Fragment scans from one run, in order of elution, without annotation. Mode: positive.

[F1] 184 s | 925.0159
peakList <- data.frame(masses = c(80.950, 158.019, 175.029, 176.061, 251.082, 267.108, 472.994, 544.967, 551.054, 579.878, 600.986, 624.437, 637.641, 638.921, 666.811, 683.910, 691.872, 695.862, 738.846, 762.165, 773.628, 813.979, 911.870, 918.811, 921.344, 922.009, 922.140, 923.003),
  heights = c(7, 9, 7, 8, 9, 6, 5, 7, 6, 7, 6, 6, 6, 6, 6, 9, 7, 6, 5, 10, 6, 5, 6, 6, 7, 100, 9, 27))

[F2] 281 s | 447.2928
peakList <- data.frame(masses = c(82.944, 100.992, 109.069, 149.013, 159.093, 166.012, 172.992, 226.967, 238.180, 243.089, 244.166, 244.999, 246.021, 259.992, 269.159, 286.951, 292.986, 295.008, 300.975, 301.020, 313.111, 322.973, 326.143, 335.016, 341.091, 361.303, 367.968, 447.296),
  heights = c(9, 10, 11, 12, 9, 12, 11, 23, 13, 11, 13, 9, 9, 17, 10, 10, 12, 9, 14, 9, 9, 13, 10, 11, 10, 10, 12, 100))

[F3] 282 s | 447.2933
peakList <- data.frame(masses = c(134.998, 167.982, 175.032, 177.963, 202.117, 212.005, 215.986, 225.051, 233.078, 238.125, 243.914, 254.036, 258.066, 262.000, 263.992, 265.976, 266.897, 269.998, 273.156, 286.978, 297.962, 298.910, 303.873, 310.949, 314.851, 337.108, 373.357, 447.295),
  heights = c(11, 11, 13, 11, 15, 14, 11, 12, 15, 13, 15, 17, 12, 12, 12, 13, 14, 12, 11, 16, 12, 11, 13, 11, 11, 13, 12, 100))

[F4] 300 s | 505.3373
peakList <- data.frame(masses = c(110.070, 116.963, 131.002, 132.886, 134.020, 155.020, 166.922, 188.920, 189.120, 209.054, 217.097, 232.972, 261.971, 262.000, 281.965, 285.176, 293.896, 301.082, 301.942, 321.207, 339.222, 341.991, 352.925, 358.042, 374.980, 377.911, 400.176, 505.335),
  heights = c(12, 12, 11, 11, 11, 12, 13, 15, 12, 12, 16, 11, 13, 17, 11, 15, 11, 11, 14, 12, 12, 18, 12, 12, 11, 12, 12, 100))

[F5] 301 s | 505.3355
peakList <- data.frame(masses = c(118.088, 131.002, 199.101, 202.111, 223.045, 230.050, 249.130, 257.036, 262.009, 283.071, 284.830, 292.806, 298.982, 300.972, 301.123, 315.009, 327.264, 327.674, 344.049, 352.194, 377.069, 394.079, 396.047, 399.000, 413.266, 416.351, 422.159, 505.334),
  heights = c(7, 6, 6, 5, 7, 6, 7, 5, 5, 7, 5, 6, 7, 6, 5, 5, 8, 7, 6, 5, 5, 5, 6, 5, 12, 7, 5, 100))

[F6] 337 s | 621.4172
peakList <- data.frame(masses = c(113.108, 149.008, 197.131, 244.203, 288.100, 303.114, 304.882, 323.009, 359.081, 368.922, 372.912, 393.977, 403.943, 409.194, 414.904, 437.025, 437.890, 454.039, 465.715, 498.917, 519.846, 530.282, 538.988, 540.005, 544.911, 560.940, 578.328, 621.421),
  heights = c(9, 6, 8, 7, 10, 9, 6, 8, 7, 6, 10, 5, 6, 8, 7, 11, 7, 6, 10, 6, 7, 7, 6, 8, 7, 7, 6, 100))

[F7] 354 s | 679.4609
peakList <- data.frame(masses = c(144.930, 149.015, 206.967, 211.091, 223.043, 250.897, 301.183, 352.911, 357.297, 377.027, 388.872, 410.197, 416.802, 425.713, 458.107, 469.938, 480.756, 481.907, 489.918, 513.011, 516.918, 542.899, 547.016, 583.969, 587.062, 609.049, 677.112, 679.461),
  heights = c(8, 8, 11, 9, 9, 8, 7, 8, 9, 8, 7, 7, 11, 10, 7, 8, 10, 8, 8, 10, 8, 11, 8, 12, 8, 7, 7, 100))

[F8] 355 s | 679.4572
peakList <- data.frame(masses = c(117.090, 131.002, 137.077, 149.008, 156.103, 249.032, 300.913, 302.937, 330.938, 350.908, 359.009, 364.115, 381.067, 411.941, 414.928, 416.464, 422.106, 450.884, 460.274, 497.310, 505.984, 569.038, 578.992, 583.012, 586.069, 586.969, 588.106, 679.461),
  heights = c(5, 6, 7, 5, 5, 5, 5, 5, 4, 6, 4, 4, 6, 7, 4, 6, 4, 4, 6, 6, 4, 5, 4, 5, 5, 4, 5, 100))

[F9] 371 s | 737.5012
peakList <- data.frame(masses = c(86.091, 100.947, 131.098, 149.010, 165.061, 175.040, 190.997, 199.129, 218.147, 257.952, 344.163, 404.931, 435.999, 437.187, 448.074, 466.317, 478.018, 500.775, 525.013, 549.035, 615.987, 623.008, 627.008, 649.046, 677.050, 705.101, 724.484, 737.503),
  heights = c(12, 11, 10, 14, 14, 11, 12, 12, 21, 12, 10, 12, 16, 11, 12, 12, 13, 13, 14, 10, 10, 11, 11, 10, 11, 10, 12, 100))

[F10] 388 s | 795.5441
peakList <- data.frame(masses = c(115.041, 117.094, 118.069, 129.107, 169.020, 178.946, 206.013, 263.121, 342.025, 372.264, 403.177, 497.844, 501.016, 524.959, 548.505, 553.213, 585.392, 609.958, 615.001, 653.232, 663.955, 685.055, 688.927, 706.042, 732.043, 732.156, 754.993, 795.548),
  heights = c(22, 14, 15, 20, 15, 15, 19, 14, 23, 15, 14, 13, 19, 17, 15, 19, 15, 23, 17, 15, 20, 15, 13, 14, 14, 14, 17, 100))

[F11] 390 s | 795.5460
peakList <- data.frame(masses = c(117.090, 129.100, 133.092, 142.941, 151.007, 158.067, 190.117, 299.027, 423.754, 519.144, 524.849, 541.983, 542.890, 559.176, 565.067, 581.085, 587.317, 604.525, 609.840, 666.862, 667.124, 677.045, 679.250, 705.017, 753.011, 773.463, 787.067, 795.552),
  heights = c(8, 10, 11, 12, 9, 11, 11, 7, 8, 9, 7, 9, 8, 9, 8, 9, 10, 10, 8, 9, 7, 8, 12, 8, 9, 8, 8, 100))

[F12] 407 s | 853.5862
peakList <- data.frame(masses = c(164.933, 175.139, 182.855, 237.763, 261.090, 292.212, 385.930, 438.265, 494.880, 532.881, 535.932, 565.895, 574.186, 583.935, 595.744, 599.842, 626.750, 655.784, 659.797, 720.631, 723.040, 749.034, 750.934, 751.975, 793.186, 816.471, 834.986, 853.588),
  heights = c(9, 7, 10, 7, 8, 7, 10, 6, 6, 7, 6, 6, 6, 6, 8, 8, 6, 6, 6, 7, 6, 6, 6, 6, 5, 10, 6, 100))

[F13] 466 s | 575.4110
peakList <- data.frame(masses = c(160.039, 175.034, 176.064, 204.059, 226.990, 227.077, 242.283, 303.124, 304.982, 306.880, 307.026, 310.898, 313.265, 328.956, 372.163, 400.844, 409.306, 412.889, 414.268, 443.213, 467.135, 482.980, 504.160, 510.339, 529.329, 555.288, 573.341, 575.412),
  heights = c(11, 11, 14, 11, 13, 12, 13, 11, 11, 9, 12, 10, 8, 12, 13, 9, 15, 9, 12, 9, 11, 9, 9, 14, 9, 10, 11, 100))

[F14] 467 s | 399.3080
peakList <- data.frame(masses = c(130.997, 136.041, 137.057, 168.939, 169.027, 201.241, 226.948, 239.236, 296.871, 311.291, 332.818, 377.212, 399.307),
  heights = c(9, 8, 10, 15, 10, 5, 11, 11, 10, 14, 10, 6, 100))

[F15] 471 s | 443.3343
peakList <- data.frame(masses = c(147.119, 175.033, 221.978, 228.887, 240.924, 276.105, 277.209, 307.013, 311.685, 315.169, 322.334, 329.205, 343.224, 345.160, 345.189, 405.239, 416.725, 429.964, 440.423, 443.333),
  heights = c(8, 6, 6, 5, 4, 7, 4, 6, 5, 6, 7, 7, 5, 3, 8, 3, 5, 4, 5, 100))

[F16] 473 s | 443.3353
peakList <- data.frame(masses = c(142.948, 162.048, 164.925, 165.216, 167.110, 184.982, 189.013, 236.945, 240.903, 248.939, 316.112, 341.197, 344.883, 355.144, 355.200, 377.066, 385.333, 396.709, 399.243, 427.297, 443.333),
  heights = c(10, 8, 5, 4, 9, 9, 7, 6, 8, 7, 8, 8, 5, 6, 8, 7, 7, 9, 7, 5, 100))

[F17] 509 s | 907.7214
peakList <- data.frame(masses = c(138.880, 140.068, 162.078, 175.037, 232.905, 433.327, 436.029, 460.450, 465.358, 466.150, 466.364, 467.357, 469.934, 502.280, 509.156, 544.675, 565.512, 575.505, 576.499, 576.690, 589.381, 695.475, 696.198, 699.717, 741.507, 760.485, 774.088, 861.041),
  heights = c(6, 9, 21, 6, 9, 7, 12, 6, 100, 7, 41, 11, 6, 8, 9, 10, 7, 8, 16, 7, 9, 7, 7, 8, 8, 7, 13, 7))

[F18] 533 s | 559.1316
peakList <- data.frame(masses = c(146.916, 185.076, 188.074, 199.132, 218.917, 252.871, 259.992, 268.842, 271.031, 285.009, 301.206, 302.059, 303.928, 308.027, 321.239, 321.278, 357.069, 358.094, 361.238, 361.786, 372.117, 396.894, 421.289, 426.767, 501.068, 509.810, 510.339, 559.131),
  heights = c(9, 9, 19, 6, 6, 6, 9, 10, 7, 12, 7, 9, 13, 6, 7, 9, 11, 9, 7, 8, 10, 9, 10, 6, 7, 8, 12, 100))

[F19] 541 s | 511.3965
peakList <- data.frame(masses = c(132.103, 136.074, 177.113, 181.950, 184.898, 185.892, 186.125, 210.880, 219.097, 232.950, 247.048, 256.269, 257.246, 274.274, 276.233, 282.283, 299.983, 368.022, 371.181, 373.184, 381.335, 382.839, 399.290, 468.211, 509.290, 509.350, 509.478, 511.395),
  heights = c(10, 15, 11, 10, 10, 11, 10, 10, 13, 8, 17, 13, 9, 11, 7, 14, 9, 11, 10, 10, 8, 8, 10, 7, 10, 15, 12, 100))

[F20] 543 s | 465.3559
peakList <- data.frame(masses = c(84.938, 86.105, 122.992, 123.095, 162.053, 165.099, 177.113, 183.024, 233.992, 239.953, 260.910, 309.113, 311.095, 311.288, 313.280, 329.151, 332.927, 353.225, 353.273, 354.230, 354.256, 463.414, 465.354),
  heights = c(7, 7, 3, 4, 7, 7, 5, 5, 5, 5, 6, 4, 4, 4, 7, 5, 5, 8, 3, 5, 4, 4, 100))

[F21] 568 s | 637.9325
peakList <- data.frame(masses = c(82.037, 87.045, 88.049, 153.125, 162.904, 175.137, 190.042, 191.030, 199.811, 200.120, 200.160, 203.130, 234.099, 258.157, 261.169, 269.822, 273.205, 284.818, 302.827, 321.222, 369.763, 424.737, 430.715, 451.117, 489.319, 501.162, 546.425, 637.942),
  heights = c(61, 95, 55, 48, 40, 63, 47, 46, 42, 92, 44, 100, 46, 62, 81, 41, 42, 63, 50, 41, 52, 55, 48, 41, 40, 47, 45, 50))

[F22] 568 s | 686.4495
peakList <- data.frame(masses = c(95.088, 117.090, 125.131, 133.092, 151.144, 163.057, 175.139, 175.946, 177.108, 193.091, 280.272, 281.295, 347.009, 368.774, 371.245, 397.802, 423.418, 426.123, 455.243, 467.373, 549.386, 549.488, 549.586, 550.486, 575.487, 577.520, 684.440, 686.445),
  heights = c(5, 6, 5, 5, 6, 5, 5, 6, 5, 5, 5, 5, 5, 5, 6, 5, 6, 5, 5, 6, 5, 100, 5, 13, 5, 8, 6, 12))

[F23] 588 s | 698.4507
peakList <- data.frame(masses = c(87.046, 117.092, 145.086, 184.083, 191.902, 197.184, 200.121, 200.968, 212.950, 229.138, 234.175, 242.281, 258.162, 261.164, 283.162, 337.020, 341.197, 345.230, 353.852, 369.801, 371.229, 393.295, 417.248, 470.861, 581.718, 679.395, 683.515, 698.446),
  heights = c(25, 14, 28, 14, 12, 14, 27, 12, 16, 38, 12, 14, 12, 11, 16, 15, 14, 16, 15, 11, 12, 12, 11, 12, 12, 11, 12, 100))

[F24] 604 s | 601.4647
peakList <- data.frame(masses = c(147.087, 175.042, 178.994, 190.026, 213.928, 241.029, 256.911, 274.027, 278.249, 282.834, 284.816, 298.951, 304.902, 323.269, 360.260, 385.917, 405.006, 417.930, 437.336, 439.780, 454.182, 473.317, 543.514, 571.991, 582.546, 599.446, 599.460, 601.465),
  heights = c(11, 14, 9, 13, 13, 14, 12, 12, 11, 12, 9, 10, 10, 14, 10, 9, 13, 15, 15, 11, 15, 13, 13, 11, 9, 12, 11, 100))

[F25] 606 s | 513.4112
peakList <- data.frame(masses = c(134.020, 161.017, 174.015, 175.953, 197.111, 199.002, 222.995, 245.843, 252.880, 256.262, 280.921, 281.871, 283.191, 289.793, 308.830, 336.819, 346.238, 354.806, 367.335, 371.150, 373.168, 378.990, 381.808, 469.342, 470.234, 510.363, 511.310, 513.409),
  heights = c(14, 7, 7, 6, 5, 6, 7, 6, 6, 6, 6, 6, 12, 7, 7, 8, 6, 5, 6, 5, 7, 6, 6, 7, 8, 7, 6, 100))

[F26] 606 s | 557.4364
peakList <- data.frame(masses = c(87.041, 124.090, 125.131, 137.133, 144.137, 165.058, 176.038, 176.064, 184.892, 221.040, 237.055, 242.900, 245.073, 282.817, 311.294, 313.026, 346.786, 347.142, 357.259, 386.992, 411.263, 475.040, 480.241, 505.349, 518.495, 536.387, 554.881, 557.437),
  heights = c(11, 12, 9, 11, 13, 10, 9, 10, 10, 11, 12, 10, 16, 22, 13, 12, 12, 13, 11, 10, 11, 10, 11, 9, 11, 12, 17, 100))

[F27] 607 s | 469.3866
peakList <- data.frame(masses = c(114.091, 160.913, 162.899, 171.010, 174.154, 175.032, 182.895, 184.023, 184.887, 186.127, 210.006, 215.110, 254.238, 267.277, 279.962, 311.989, 341.017, 372.155, 393.247, 402.234, 425.352, 427.305, 441.445, 466.360, 466.534, 467.302, 467.545, 469.385),
  heights = c(8, 8, 5, 5, 5, 7, 5, 6, 6, 3, 6, 6, 5, 9, 9, 8, 6, 5, 9, 7, 8, 5, 5, 6, 5, 9, 7, 100))

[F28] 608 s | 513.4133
peakList <- data.frame(masses = c(89.059, 137.101, 175.037, 176.041, 184.887, 185.886, 216.925, 242.854, 257.265, 265.295, 270.171, 274.276, 284.823, 307.797, 308.373, 319.798, 336.790, 345.001, 426.792, 427.280, 455.362, 469.317, 471.277, 494.014, 497.391, 510.829, 511.818, 513.414),
  heights = c(11, 12, 10, 11, 12, 7, 8, 11, 8, 7, 10, 8, 12, 7, 10, 10, 9, 11, 8, 10, 8, 10, 10, 8, 8, 17, 10, 100))

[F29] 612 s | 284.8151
peakList <- data.frame(masses = c(92.064, 108.878, 119.073, 129.066, 130.046, 130.080, 131.070, 132.044, 146.062, 147.066, 161.043, 166.930, 174.060, 175.066, 180.174, 186.055, 187.060, 187.086, 188.069, 188.090, 189.077, 199.879, 201.078, 202.089, 202.878, 212.072, 216.100, 258.131),
  heights = c(15, 12, 12, 15, 10, 15, 20, 10, 26, 41, 12, 10, 9, 83, 12, 100, 14, 13, 25, 16, 13, 19, 13, 10, 13, 14, 11, 10))

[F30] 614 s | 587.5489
peakList <- data.frame(masses = c(80.950, 82.949, 103.041, 107.965, 158.965, 162.053, 177.142, 184.887, 191.182, 205.876, 252.117, 280.955, 291.237, 306.209, 311.309, 317.003, 323.914, 337.959, 350.283, 421.323, 443.315, 484.503, 515.319, 545.366, 565.380, 584.877, 585.459, 587.550),
  heights = c(12, 10, 16, 15, 12, 13, 12, 11, 8, 12, 10, 12, 10, 9, 10, 9, 10, 12, 9, 10, 10, 9, 10, 13, 10, 10, 11, 100))

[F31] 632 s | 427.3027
peakList <- data.frame(masses = c(90.976, 93.934, 158.965, 172.033, 176.062, 184.891, 203.092, 203.186, 222.971, 226.953, 239.089, 239.129, 242.860, 243.169, 244.841, 254.245, 255.877, 257.246, 261.983, 262.096, 308.879, 338.108, 349.371, 358.154, 369.266, 421.775, 425.361, 427.305),
  heights = c(11, 12, 10, 10, 9, 10, 14, 9, 9, 25, 9, 12, 11, 9, 11, 11, 12, 11, 8, 10, 9, 9, 9, 10, 13, 8, 9, 100))

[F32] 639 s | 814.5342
peakList <- data.frame(masses = c(87.045, 157.129, 175.137, 199.205, 200.120, 203.124, 215.140, 229.146, 243.161, 266.846, 287.197, 301.166, 313.189, 319.852, 320.204, 343.316, 374.754, 417.245, 467.202, 547.658, 573.334, 580.990, 639.847, 665.031, 706.432, 749.432, 812.547, 814.527),
  heights = c(40, 20, 46, 25, 27, 39, 23, 50, 20, 21, 18, 20, 21, 18, 20, 21, 20, 20, 19, 20, 20, 21, 21, 23, 20, 19, 23, 100))

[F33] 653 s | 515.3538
peakList <- data.frame(masses = c(82.938, 105.042, 107.969, 132.098, 140.075, 146.098, 146.921, 174.934, 175.037, 177.049, 184.885, 208.890, 217.112, 231.064, 252.868, 257.262, 311.003, 325.963, 336.804, 349.129, 374.225, 378.286, 378.955, 411.316, 457.329, 469.318, 513.494, 515.354),
  heights = c(18, 17, 16, 15, 18, 14, 18, 17, 15, 13, 16, 13, 13, 13, 14, 16, 18, 17, 22, 19, 15, 14, 20, 15, 14, 24, 18, 100))

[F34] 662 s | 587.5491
peakList <- data.frame(masses = c(80.952, 99.078, 118.099, 146.909, 162.023, 175.006, 176.067, 181.950, 184.980, 190.045, 200.951, 213.008, 226.945, 252.919, 281.005, 284.816, 380.750, 389.363, 421.225, 480.364, 525.364, 530.969, 539.542, 553.779, 572.482, 579.601, 583.873, 587.548),
  heights = c(5, 6, 5, 8, 6, 6, 5, 5, 5, 5, 5, 6, 9, 4, 5, 5, 5, 6, 6, 5, 4, 5, 5, 4, 5, 5, 6, 100))

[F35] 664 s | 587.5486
peakList <- data.frame(masses = c(80.950, 117.086, 132.984, 158.964, 176.068, 184.890, 187.886, 212.094, 216.920, 226.952, 229.116, 268.051, 277.169, 284.810, 312.050, 326.941, 398.846, 403.257, 443.344, 455.264, 458.319, 459.325, 468.315, 525.755, 546.978, 585.400, 585.483, 587.550),
  heights = c(11, 7, 5, 7, 8, 5, 5, 5, 7, 8, 5, 6, 7, 5, 6, 5, 6, 8, 5, 5, 6, 9, 8, 5, 6, 5, 5, 100))

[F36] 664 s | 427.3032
peakList <- data.frame(masses = c(79.081, 90.976, 134.018, 140.905, 158.962, 163.057, 175.951, 176.083, 184.886, 184.979, 192.035, 204.057, 225.881, 226.949, 232.896, 233.114, 242.851, 248.158, 258.885, 289.110, 304.015, 349.026, 358.143, 410.438, 424.356, 425.230, 425.295, 427.306),
  heights = c(18, 33, 10, 13, 21, 15, 15, 14, 17, 16, 12, 11, 15, 39, 15, 12, 12, 17, 14, 14, 12, 10, 12, 13, 11, 11, 12, 100))

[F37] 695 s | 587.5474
peakList <- data.frame(masses = c(90.979, 120.985, 157.994, 158.965, 162.053, 168.903, 176.065, 184.974, 226.949, 227.959, 252.909, 260.929, 310.892, 312.077, 329.126, 333.003, 337.959, 348.918, 362.944, 377.200, 405.347, 419.175, 424.888, 473.945, 519.261, 548.201, 552.174, 587.550),
  heights = c(8, 5, 5, 10, 6, 5, 8, 6, 11, 6, 5, 6, 6, 6, 6, 7, 6, 6, 6, 6, 8, 5, 6, 6, 6, 5, 6, 100))

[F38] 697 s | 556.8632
peakList <- data.frame(masses = c(87.049, 88.051, 89.061, 111.121, 121.991, 133.085, 175.038, 216.921, 218.919, 226.950, 229.966, 286.901, 312.043, 318.985, 327.214, 355.107, 356.066, 356.186, 371.976, 416.733, 422.916, 428.935, 476.889, 524.835, 544.420, 554.405, 554.888, 555.333),
  heights = c(43, 56, 46, 46, 41, 44, 54, 100, 78, 78, 44, 38, 41, 50, 42, 35, 40, 44, 40, 52, 35, 44, 36, 35, 48, 47, 77, 36))

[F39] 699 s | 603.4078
peakList <- data.frame(masses = c(90.979, 134.020, 135.000, 145.088, 176.078, 184.893, 204.924, 207.871, 210.050, 216.933, 272.027, 297.989, 313.079, 320.976, 332.953, 333.203, 359.205, 365.962, 387.165, 388.853, 396.269, 458.311, 467.205, 516.416, 600.343, 601.254, 601.455, 603.409),
  heights = c(18, 20, 17, 33, 15, 18, 19, 18, 15, 18, 15, 21, 15, 19, 16, 18, 15, 19, 20, 15, 16, 24, 30, 16, 22, 17, 34, 100))

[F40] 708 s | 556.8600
peakList <- data.frame(masses = c(133.085, 134.020, 134.089, 161.093, 175.040, 194.788, 200.957, 216.925, 226.084, 226.955, 273.248, 284.918, 284.998, 286.992, 294.933, 307.926, 321.960, 327.206, 333.693, 352.898, 353.923, 468.947, 486.171, 491.031, 515.035, 523.542, 552.992, 554.379),
  heights = c(24, 24, 24, 32, 35, 34, 38, 48, 34, 100, 24, 32, 27, 25, 32, 27, 29, 34, 33, 47, 24, 27, 32, 24, 29, 28, 25, 26))

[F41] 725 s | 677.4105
peakList <- data.frame(masses = c(80.952, 121.071, 134.020, 158.965, 200.955, 208.891, 217.922, 226.954, 242.929, 248.118, 270.981, 278.924, 284.821, 286.834, 289.257, 305.171, 388.858, 405.977, 489.018, 534.256, 578.531, 608.394, 631.391, 663.464, 674.518, 675.501, 675.571, 677.411),
  heights = c(19, 15, 15, 15, 12, 25, 11, 15, 14, 11, 23, 13, 12, 15, 12, 15, 11, 13, 12, 12, 11, 12, 19, 11, 19, 13, 16, 100))

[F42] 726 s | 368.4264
peakList <- data.frame(masses = c(147.110, 162.050, 175.038, 175.952, 176.069, 182.031, 184.167, 184.900, 184.983, 252.876, 253.752, 255.758, 300.970, 324.326, 366.188, 368.429),
  heights = c(10, 9, 10, 4, 9, 6, 9, 9, 7, 8, 7, 8, 6, 13, 5, 100))

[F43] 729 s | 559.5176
peakList <- data.frame(masses = c(81.075, 97.068, 159.002, 159.966, 162.045, 162.998, 163.051, 175.034, 200.950, 211.056, 216.922, 218.914, 226.947, 254.980, 260.883, 268.813, 275.932, 284.806, 285.014, 285.806, 302.003, 354.049, 388.013, 422.922, 443.204, 457.276, 515.317, 559.514),
  heights = c(11, 12, 15, 14, 11, 21, 12, 10, 12, 11, 12, 18, 14, 11, 12, 11, 13, 11, 11, 10, 13, 15, 11, 10, 12, 15, 17, 100))

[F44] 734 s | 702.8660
peakList <- data.frame(masses = c(158.965, 161.022, 162.048, 162.068, 197.115, 226.952, 227.971, 228.981, 229.149, 243.936, 298.020, 300.889, 350.782, 350.938, 374.896, 385.181, 395.091, 432.168, 532.849, 544.304, 556.246, 563.506, 585.531, 598.961, 669.436, 689.557, 698.961, 700.484),
  heights = c(23, 20, 16, 16, 17, 100, 19, 15, 16, 17, 18, 17, 18, 17, 19, 16, 16, 15, 19, 18, 15, 25, 16, 16, 16, 17, 26, 17))

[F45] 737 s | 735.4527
peakList <- data.frame(masses = c(83.920, 90.980, 134.027, 163.000, 164.822, 200.950, 208.157, 216.929, 226.951, 226.978, 227.853, 227.961, 290.175, 362.931, 367.193, 396.806, 398.895, 459.267, 532.328, 589.503, 597.474, 597.519, 642.985, 668.323, 669.299, 695.995, 733.483, 733.540),
  heights = c(13, 38, 12, 12, 11, 12, 12, 13, 100, 12, 15, 13, 12, 18, 11, 12, 13, 12, 17, 11, 12, 12, 15, 13, 11, 11, 16, 12))

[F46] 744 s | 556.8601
peakList <- data.frame(masses = c(90.976, 158.971, 162.053, 162.909, 176.072, 199.132, 202.988, 216.923, 218.925, 226.950, 229.011, 255.057, 282.276, 283.065, 317.881, 331.214, 333.003, 352.903, 355.147, 355.207, 356.073, 390.960, 416.128, 418.959, 418.992, 528.941, 553.343, 555.358),
  heights = c(32, 43, 32, 27, 20, 26, 24, 77, 24, 100, 21, 19, 22, 20, 19, 23, 27, 19, 21, 20, 20, 22, 21, 20, 21, 25, 21, 25))

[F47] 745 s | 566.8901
peakList <- data.frame(masses = c(90.979, 107.974, 158.967, 159.965, 162.052, 175.035, 177.016, 184.885, 185.900, 200.957, 218.924, 226.953, 228.957, 237.032, 242.847, 242.938, 253.875, 282.279, 282.330, 283.286, 284.814, 299.313, 310.313, 311.282, 350.969, 397.130, 430.906, 564.388),
  heights = c(28, 13, 34, 11, 11, 11, 14, 15, 15, 11, 15, 100, 16, 18, 11, 11, 13, 20, 11, 13, 11, 11, 26, 13, 11, 13, 12, 13))

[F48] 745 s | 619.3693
peakList <- data.frame(masses = c(90.980, 132.989, 134.023, 158.025, 162.064, 176.064, 177.068, 199.088, 199.924, 211.164, 219.921, 226.945, 320.831, 358.250, 371.099, 413.898, 447.280, 470.375, 490.297, 524.386, 551.354, 576.973, 594.391, 615.583, 616.587, 616.635, 617.420, 619.370),
  heights = c(12, 12, 13, 15, 19, 11, 13, 12, 10, 10, 15, 14, 12, 13, 10, 12, 10, 11, 11, 10, 12, 10, 11, 14, 13, 12, 19, 100))

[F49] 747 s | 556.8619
peakList <- data.frame(masses = c(77.917, 87.043, 90.978, 105.132, 134.087, 135.000, 158.966, 158.988, 160.035, 162.046, 176.062, 184.974, 188.069, 198.093, 216.920, 218.927, 226.950, 269.995, 282.073, 284.814, 286.982, 295.927, 337.810, 352.262, 371.210, 381.254, 507.842, 554.293),
  heights = c(30, 36, 32, 37, 38, 38, 100, 47, 25, 27, 28, 31, 31, 30, 68, 31, 95, 39, 37, 29, 34, 35, 28, 33, 31, 28, 33, 31))

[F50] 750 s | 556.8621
peakList <- data.frame(masses = c(132.103, 133.092, 158.961, 176.065, 176.088, 177.065, 216.924, 218.070, 218.921, 221.072, 225.943, 226.949, 244.128, 250.878, 269.080, 284.008, 326.982, 350.925, 354.064, 381.214, 422.983, 433.039, 472.945, 487.499, 553.359, 553.883, 554.333, 554.882),
  heights = c(19, 18, 26, 21, 17, 17, 33, 22, 29, 20, 16, 100, 17, 18, 21, 19, 18, 17, 22, 16, 17, 18, 20, 17, 16, 19, 17, 16))

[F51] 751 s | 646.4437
peakList <- data.frame(masses = c(80.948, 87.044, 117.091, 145.182, 158.961, 203.130, 215.142, 216.923, 226.949, 233.179, 258.163, 305.875, 313.199, 348.941, 356.719, 364.139, 372.971, 389.249, 394.744, 422.262, 423.272, 439.151, 467.850, 495.305, 503.358, 587.538, 642.436, 643.451),
  heights = c(33, 53, 56, 29, 32, 31, 31, 100, 39, 28, 49, 40, 28, 29, 32, 29, 31, 31, 30, 33, 33, 37, 28, 27, 31, 28, 35, 41))

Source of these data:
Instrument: maXis
Run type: blank
Data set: CF Strains Todd Hewitt Agar
Repository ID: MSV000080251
